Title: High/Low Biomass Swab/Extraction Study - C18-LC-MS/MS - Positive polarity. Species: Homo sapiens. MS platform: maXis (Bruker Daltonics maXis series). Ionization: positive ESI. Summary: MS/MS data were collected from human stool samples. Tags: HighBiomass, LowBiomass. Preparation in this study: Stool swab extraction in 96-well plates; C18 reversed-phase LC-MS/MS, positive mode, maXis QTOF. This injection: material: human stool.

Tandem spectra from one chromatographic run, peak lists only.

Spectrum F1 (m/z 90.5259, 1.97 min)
79.019=64
88.023=100

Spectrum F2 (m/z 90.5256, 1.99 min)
88.022=100
90.528=47

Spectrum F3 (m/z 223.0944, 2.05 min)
81.035=7
81.069=5
84.955=5
86.098=6
105.033=7
126.040=7
144.085=5
151.040=6
160.975=8
161.046=9
162.104=5
163.083=11
165.087=6
173.083=6
174.079=8
179.085=7
182.997=7
189.087=9
193.948=6
197.134=9
198.146=7
200.037=5
207.023=3
209.065=3
213.106=10
215.058=6
221.058=5
223.093=100

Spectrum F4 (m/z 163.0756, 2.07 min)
80.944=17
84.960=16
99.041=16
100.970=28
101.021=19
105.032=100
106.865=24
110.073=23
111.059=21
113.986=18
116.984=20
121.029=16
121.969=20
122.022=17
122.974=20
125.102=17
130.049=11
139.066=25
139.979=36
139.998=26
140.066=14
141.056=28
143.998=38
151.062=20
153.090=11
156.077=20
160.023=20
163.078=70

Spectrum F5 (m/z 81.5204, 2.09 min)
79.018=100

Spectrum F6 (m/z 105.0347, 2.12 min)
78.042=48
82.062=13
84.960=70
94.010=56
105.032=100

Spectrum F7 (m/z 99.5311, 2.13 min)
79.021=33
81.032=30
88.022=100
97.029=79

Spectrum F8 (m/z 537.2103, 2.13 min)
195.112=6
203.122=6
215.052=7
217.107=8
223.109=6
224.019=6
225.110=13
252.011=7
261.110=7
294.975=7
313.044=7
327.989=7
337.104=100
337.173=10
338.107=23
339.107=7
365.134=18
366.155=7
382.156=6
383.226=6
408.102=7
436.104=9
444.267=6
448.686=7
455.068=8
479.151=10
508.695=6
512.392=6

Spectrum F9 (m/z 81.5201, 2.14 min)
79.020=100

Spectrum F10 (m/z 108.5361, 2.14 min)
88.022=80
96.004=85
97.027=100
99.027=88

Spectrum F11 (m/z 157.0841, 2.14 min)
83.083=21
98.972=10
106.999=20
111.074=10
114.033=11
116.982=12
125.089=19
127.078=18
128.021=7
128.053=21
136.055=21
137.020=15
138.087=17
139.033=13
139.084=17
143.037=11
146.056=12
146.102=14
147.048=9
154.073=14
154.128=14
157.084=100

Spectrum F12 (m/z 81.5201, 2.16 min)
79.018=100
79.514=8

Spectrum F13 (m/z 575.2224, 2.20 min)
184.098=15
229.052=12
236.098=15
249.119=13
255.091=12
261.003=15
261.113=58
279.958=13
285.051=15
290.034=16
313.153=12
334.164=13
335.230=15
337.102=100
338.106=14
339.119=12
365.132=75
366.018=14
366.136=25
375.134=13
389.180=13
423.032=13
469.081=12
476.981=12
493.089=13
519.531=12
527.099=12
572.857=12

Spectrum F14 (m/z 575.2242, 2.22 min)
207.137=13
223.980=12
233.078=26
233.106=12
233.150=11
233.174=15
235.146=13
241.038=12
261.111=32
261.144=14
274.134=13
282.085=12
304.110=11
337.106=100
338.107=20
365.131=32
365.197=13
366.141=12
375.061=12
376.017=13
405.163=14
447.011=12
451.115=12
456.124=12
469.266=12
541.173=13
555.002=16
567.536=14

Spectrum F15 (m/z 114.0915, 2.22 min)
112.970=16
113.099=14
113.965=17
113.980=18
114.092=100

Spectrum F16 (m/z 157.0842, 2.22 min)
95.084=84
96.970=80
97.068=57
101.025=58
105.037=37
106.996=81
107.058=49
110.068=63
111.080=73
111.095=65
112.115=16
113.967=42
123.043=52
147.043=58
150.040=47
151.037=67
154.105=100

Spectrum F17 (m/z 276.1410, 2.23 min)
87.048=38
103.040=44
116.036=73
121.040=38
139.049=35
143.995=43
151.036=34
162.038=100
166.126=41
169.049=39
172.112=37
177.050=34
178.999=39
180.055=49
186.094=36
188.071=34
190.072=43
197.118=45
201.053=42
222.059=42
233.123=35
251.938=42
251.998=37
253.003=45
257.029=35
257.057=41
259.050=39
276.140=48

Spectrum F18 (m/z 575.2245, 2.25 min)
161.033=13
163.082=12
187.102=13
188.074=20
217.048=11
217.112=15
233.074=12
233.081=28
233.152=16
241.079=13
253.066=11
259.989=13
261.107=23
285.115=12
289.357=13
291.054=11
311.175=11
319.898=11
332.016=14
337.105=100
364.168=12
365.139=56
367.146=11
382.137=11
408.026=12
409.095=11
467.837=13
543.836=13

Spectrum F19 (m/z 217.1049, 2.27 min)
84.957=37
88.950=27
97.025=29
105.034=30
109.067=27
113.965=32
118.048=34
139.077=35
142.019=35
144.071=33
152.105=32
155.015=27
158.082=34
160.982=32
168.972=27
170.846=27
178.997=49
181.011=31
181.121=39
187.077=37
194.001=34
195.055=28
200.128=27
205.059=34
207.063=31
214.067=35
215.075=32
217.104=100

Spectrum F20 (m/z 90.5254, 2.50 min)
79.017=91
79.073=30
85.523=67
88.022=93
90.524=100

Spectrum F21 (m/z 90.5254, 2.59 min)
79.018=82
88.023=100
88.054=12

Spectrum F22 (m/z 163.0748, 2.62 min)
80.944=11
85.063=19
88.035=3
91.057=11
105.033=36
106.039=23
109.953=13
111.972=9
116.973=13
119.977=17
121.971=15
122.024=10
130.027=18
134.006=9
135.078=8
139.983=22
140.057=15
142.069=17
143.101=14
144.064=14
145.852=3
151.070=15
152.062=27
152.871=7
152.999=5
155.972=11
160.076=15
163.073=100

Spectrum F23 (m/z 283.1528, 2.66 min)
98.980=14
114.088=14
115.081=15
122.032=14
137.075=17
137.096=17
143.077=16
147.122=15
162.003=16
181.128=16
183.031=15
189.032=18
190.118=18
205.869=15
220.046=14
223.088=16
224.054=16
225.131=19
227.083=17
239.083=14
246.103=16
251.082=45
253.047=14
254.108=15
265.147=17
265.205=18
277.078=15
283.153=100

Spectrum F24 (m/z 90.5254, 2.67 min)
78.528=17
79.017=100
85.518=46
88.027=59

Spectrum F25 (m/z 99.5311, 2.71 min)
87.001=64
97.035=45
99.530=100

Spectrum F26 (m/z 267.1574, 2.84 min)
85.096=26
111.080=23
138.057=31
141.087=28
149.099=34
152.005=27
167.105=23
181.083=23
183.106=32
187.073=40
187.123=25
188.086=29
190.130=23
201.008=25
204.078=23
207.097=25
209.056=27
214.114=23
215.028=29
215.055=25
228.069=23
231.096=26
236.101=23
240.734=24
243.054=23
249.113=50
250.126=24
267.156=100

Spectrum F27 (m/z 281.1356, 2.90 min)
92.027=53
104.923=51
113.075=45
117.070=51
121.028=45
125.982=51
138.104=42
145.061=45
165.133=47
176.968=42
179.000=77
186.105=43
199.082=53
204.093=45
210.072=55
214.012=54
218.142=59
219.150=59
223.100=45
233.053=52
245.050=50
245.112=48
257.131=44
258.091=48
259.995=45
263.148=45
265.140=62
281.138=100

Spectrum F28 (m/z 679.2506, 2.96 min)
149.063=6
181.050=6
214.027=5
229.055=8
233.083=5
253.053=6
261.106=5
293.886=6
295.080=6
295.179=5
315.151=5
324.108=5
325.104=5
337.106=41
338.112=11
339.188=6
351.073=5
363.177=5
365.138=100
366.141=28
431.205=5
447.125=5
506.087=5
521.214=5
539.163=5
585.523=6
629.841=5
677.270=5

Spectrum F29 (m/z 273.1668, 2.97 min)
85.043=10
105.039=11
124.077=9
137.066=9
141.122=7
153.048=9
154.118=8
155.072=9
169.081=8
183.004=10
196.908=9
197.009=8
203.077=10
207.072=9
210.184=9
213.117=7
219.132=8
226.038=9
226.220=8
231.096=10
233.111=8
237.107=8
239.135=9
257.153=9
257.249=8
260.101=8
266.102=8
273.169=100

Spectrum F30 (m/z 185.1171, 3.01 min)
85.069=10
93.073=9
97.993=11
101.063=12
105.070=9
109.065=9
111.084=8
114.960=8
119.085=9
125.101=9
127.091=8
131.090=9
139.113=27
140.113=8
143.037=11
143.995=22
145.108=9
154.046=10
161.973=8
162.011=9
163.014=9
164.120=9
164.806=10
166.095=9
167.106=8
175.798=13
181.129=11
185.114=100

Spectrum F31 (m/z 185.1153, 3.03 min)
91.051=8
95.082=10
101.057=9
105.037=11
127.006=11
127.095=12
132.091=8
139.107=23
140.002=8
140.113=10
141.004=8
143.051=8
145.103=8
162.016=9
163.113=8
163.139=9
164.052=8
164.088=8
167.107=8
168.107=21
169.068=8
171.030=10
175.032=10
177.071=9
179.977=9
181.118=8
182.123=10
185.115=100

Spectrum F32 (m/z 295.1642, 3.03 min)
93.073=18
97.033=11
98.040=11
121.042=10
122.034=10
124.079=10
133.081=9
139.048=24
139.079=15
155.037=10
155.104=11
163.965=10
177.114=11
181.083=10
194.993=10
197.015=12
219.075=11
248.165=10
250.196=10
251.115=10
251.143=9
255.927=10
265.120=10
275.076=10
276.066=10
279.140=12
285.108=10
295.164=100

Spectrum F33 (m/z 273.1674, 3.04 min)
104.051=24
120.085=23
121.028=23
133.098=23
141.096=21
149.094=22
152.066=20
168.113=22
170.065=22
178.067=22
185.078=21
193.195=30
196.069=25
200.932=22
215.095=30
215.121=19
226.052=21
228.059=26
230.145=29
235.093=20
246.071=22
249.023=23
251.121=23
252.045=24
254.031=22
257.185=23
271.280=22
273.168=100

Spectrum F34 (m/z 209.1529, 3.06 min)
99.047=34
105.034=32
109.104=44
111.079=42
119.086=25
121.066=29
123.087=23
123.120=26
125.987=23
128.111=24
133.098=50
137.097=28
139.110=29
149.058=76
150.072=26
151.072=28
151.114=49
163.146=26
164.077=23
173.049=32
173.134=40
183.906=23
189.070=32
191.112=37
193.099=23
197.078=28
198.096=24
209.151=100

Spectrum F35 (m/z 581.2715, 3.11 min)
179.008=6
227.061=5
265.144=13
266.142=5
267.156=100
267.220=6
268.160=18
269.165=6
272.110=6
285.132=8
299.105=5
302.127=5
309.142=9
334.132=6
335.146=5
337.102=10
337.157=6
338.113=10
363.125=5
365.131=8
373.096=5
408.878=6
410.137=6
423.127=5
521.264=5
521.641=5
561.306=5
569.726=5

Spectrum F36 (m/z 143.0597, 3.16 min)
84.960=41
95.015=67
97.101=43
97.997=54
98.068=58
110.012=40
113.962=57
120.022=38
124.956=23
124.990=67
125.095=100
125.987=83
126.092=26
127.049=43
127.071=29
130.976=27
136.083=64
139.006=35
141.050=44

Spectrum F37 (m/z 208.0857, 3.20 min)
83.085=40
97.102=36
105.036=51
121.064=46
125.093=53
125.985=38
127.112=46
132.042=45
136.044=36
139.005=52
148.054=37
149.061=100
151.036=41
151.158=46
156.034=43
159.046=43
159.064=51
163.111=44
171.031=39
171.104=43
173.134=36
176.089=51
177.053=70
181.054=46
186.096=43
190.116=43
196.083=87
204.059=36

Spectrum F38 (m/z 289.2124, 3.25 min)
78.085=6
98.105=6
101.056=6
142.119=6
150.138=7
157.141=7
159.081=6
170.154=100
171.160=16
182.999=6
189.163=6
193.177=6
197.062=6
207.034=7
209.073=7
211.177=6
224.069=6
243.155=8
247.102=7
263.080=14
267.044=6
268.863=8
270.172=6
270.202=6
271.085=6
283.064=8
287.072=7
289.213=62

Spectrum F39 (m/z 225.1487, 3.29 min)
89.060=41
91.055=46
95.085=61
97.967=46
98.060=54
113.010=67
121.066=52
123.085=45
127.112=44
128.082=64
130.085=47
133.101=38
135.117=50
138.099=65
142.954=37
143.999=53
147.081=78
149.099=85
162.979=39
173.130=46
184.044=57
185.089=65
189.119=50
203.082=63
205.119=38
207.138=84
209.151=100
223.073=52

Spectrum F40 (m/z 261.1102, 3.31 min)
81.068=42
87.047=41
97.070=60
100.037=67
137.963=42
155.077=42
157.099=42
173.096=66
182.128=42
183.144=56
186.129=52
188.072=72
197.025=50
205.085=48
207.137=50
209.116=51
215.046=65
217.083=49
219.100=44
227.166=95
229.076=42
231.117=47
238.106=47
242.099=52
243.124=58
243.152=47
245.140=100
258.101=42

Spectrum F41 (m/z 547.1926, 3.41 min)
181.050=8
233.081=21
335.185=7
337.105=100
337.165=4
338.108=21
339.111=8

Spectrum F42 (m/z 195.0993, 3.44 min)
97.103=6
105.031=13
109.063=4
133.068=6
133.089=4
134.082=7
134.103=6
135.117=5
137.077=8
139.021=6
152.073=10
153.043=5
153.945=4
164.065=7
167.983=7
168.144=8
170.976=12
171.976=5
173.073=7
176.044=7
176.070=8
176.173=4
177.016=6
177.087=7
177.146=7
182.115=6
184.076=6
195.099=100

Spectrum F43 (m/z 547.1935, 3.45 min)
155.082=6
157.139=8
183.063=6
189.045=6
213.036=6
229.066=8
233.076=25
250.316=6
261.131=7
268.117=7
273.065=6
335.176=7
336.140=7
336.337=6
337.052=8
337.103=100
338.107=19
338.165=6
339.108=11
377.738=7
396.217=6
403.065=6
413.388=6
442.148=6
451.406=6
510.278=6
533.155=7
544.694=8

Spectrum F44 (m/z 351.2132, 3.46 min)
89.060=15
105.035=10
107.050=10
111.084=10
121.044=11
145.034=13
179.005=11
181.091=13
185.108=11
187.081=13
195.099=11
221.123=11
228.186=11
229.181=10
245.093=10
247.202=10
263.089=10
264.102=12
267.089=13
267.122=10
293.088=10
293.161=13
309.106=11
318.052=10
319.148=10
333.204=22
336.654=13
351.214=100

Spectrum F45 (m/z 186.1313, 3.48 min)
101.061=37
109.063=25
117.934=35
123.007=50
127.092=35
128.981=32
141.092=31
143.997=32
145.107=100
150.004=32
151.111=20
152.019=39
152.110=37
155.134=30
158.072=36
160.998=33
162.014=39
163.025=24
163.116=90
164.118=47
167.107=40
170.013=20
174.064=42
176.053=42
179.072=30
181.129=27
181.951=18
186.128=61

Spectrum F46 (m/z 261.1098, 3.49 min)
84.081=6
93.071=7
119.083=6
123.045=9
143.109=7
143.995=6
152.061=6
162.010=9
163.078=6
171.044=13
172.109=9
201.107=6
203.070=12
207.046=7
210.098=7
219.062=7
220.044=7
225.160=9
238.056=19
239.052=6
242.065=8
242.192=7
243.174=6
245.143=6
245.166=9
251.106=8
252.112=6
261.109=100

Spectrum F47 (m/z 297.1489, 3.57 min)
83.060=43
99.081=45
99.116=43
107.051=70
122.975=54
139.016=45
149.095=54
153.071=44
155.045=53
155.070=47
155.107=47
200.096=54
205.182=45
208.083=58
212.082=45
213.100=45
214.079=45
225.093=100
226.104=48
247.083=44
255.106=54
264.138=55
279.139=68
279.187=55
279.237=43
280.145=48
289.155=44
295.205=53

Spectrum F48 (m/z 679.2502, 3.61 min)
86.093=5
167.086=6
181.051=5
232.110=6
251.103=6
265.072=6
291.163=6
301.091=7
323.151=8
335.226=6
337.106=50
338.101=13
339.121=7
365.136=100
365.193=11
366.137=42
367.137=9
374.195=6
458.428=5
464.545=7
492.110=6
504.657=6
512.913=6
526.912=6
528.968=6
613.657=6
660.278=6
677.382=7

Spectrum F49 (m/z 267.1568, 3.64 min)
81.030=18
87.046=18
105.033=15
125.098=21
127.114=18
133.971=16
135.092=21
139.110=18
150.043=16
155.107=16
179.001=15
179.106=18
186.108=14
195.105=16
204.097=19
206.063=18
209.157=18
214.132=15
221.115=15
224.063=15
229.067=18
236.093=15
237.141=23
240.129=20
241.088=15
248.094=17
249.122=19
267.158=100

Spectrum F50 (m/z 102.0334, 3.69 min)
79.019=60
82.017=6
82.987=8
87.983=6
88.023=100
91.027=8
97.026=18
97.969=4
100.030=10
102.033=7

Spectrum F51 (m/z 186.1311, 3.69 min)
91.038=28
93.035=32
100.088=43
112.991=34
113.984=34
123.115=31
127.093=49
127.108=30
128.057=35
134.017=31
140.120=31
143.997=72
145.106=43
146.959=28
162.005=67
163.116=100
164.087=33
164.117=66
167.073=37
169.086=31
169.123=57
171.031=29
175.095=35
177.090=32
181.127=56
181.233=49
181.978=27
186.134=97
